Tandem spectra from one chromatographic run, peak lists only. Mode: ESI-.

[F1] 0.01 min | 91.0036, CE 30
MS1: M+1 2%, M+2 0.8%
44.9981 [100%]

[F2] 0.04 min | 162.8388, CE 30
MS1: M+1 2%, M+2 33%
59.0133 [2%]
73.0294 [1%]
91.0553 [3%]
119.0504 [2%]
162.8387 [100%]

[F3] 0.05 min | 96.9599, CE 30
78.9590 [10%]
96.9600 [100%]

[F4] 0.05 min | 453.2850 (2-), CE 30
145.9303 [3%]
217.8601 [10%]
219.8752 [2%]
235.8712 [7%]
263.8653 [11%]
307.8544 [2%]
407.2791 [100%]
408.2839 [3%]

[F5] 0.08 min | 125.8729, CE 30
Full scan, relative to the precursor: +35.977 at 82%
41.9986 [10%]
125.8731 [100%]

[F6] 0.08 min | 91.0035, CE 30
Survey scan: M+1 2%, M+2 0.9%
44.9981 [100%]

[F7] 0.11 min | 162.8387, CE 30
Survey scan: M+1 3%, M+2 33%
44.9981 [1%]
59.0135 [2%]
73.0295 [1%]
91.0553 [2%]
119.0497 [2%]
162.8387 [100%]

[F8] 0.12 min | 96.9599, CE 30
42.0500 [1%]
78.9589 [12%]
96.9600 [100%]

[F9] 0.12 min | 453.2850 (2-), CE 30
145.9305 [2%]
217.8604 [11%]
263.8663 [8%]
407.2075 [2%]
407.2790 [100%]
408.2871 [2%]
425.2902 [2%]
904.5314 [2%]

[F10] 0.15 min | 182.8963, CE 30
94.9169 [92%]
138.9065 [100%]
142.9190 [8%]

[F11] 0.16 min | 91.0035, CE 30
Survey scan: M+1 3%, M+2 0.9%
44.9981 [100%]

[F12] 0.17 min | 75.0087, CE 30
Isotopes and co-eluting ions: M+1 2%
72.9930 [2%]
75.0086 [100%]

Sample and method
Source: Mus musculus
Acquired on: Thermo Orbitrap Exploris 120
Study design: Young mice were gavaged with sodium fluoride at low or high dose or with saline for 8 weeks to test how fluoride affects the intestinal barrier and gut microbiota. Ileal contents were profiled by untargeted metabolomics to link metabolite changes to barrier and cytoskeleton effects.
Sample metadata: material: ileal contents; treatment: saline control (gavage); dose: 0 mg/kg; extract: 80% methanol-water; strain: C57BL/6J; time: 8 weeks
Study: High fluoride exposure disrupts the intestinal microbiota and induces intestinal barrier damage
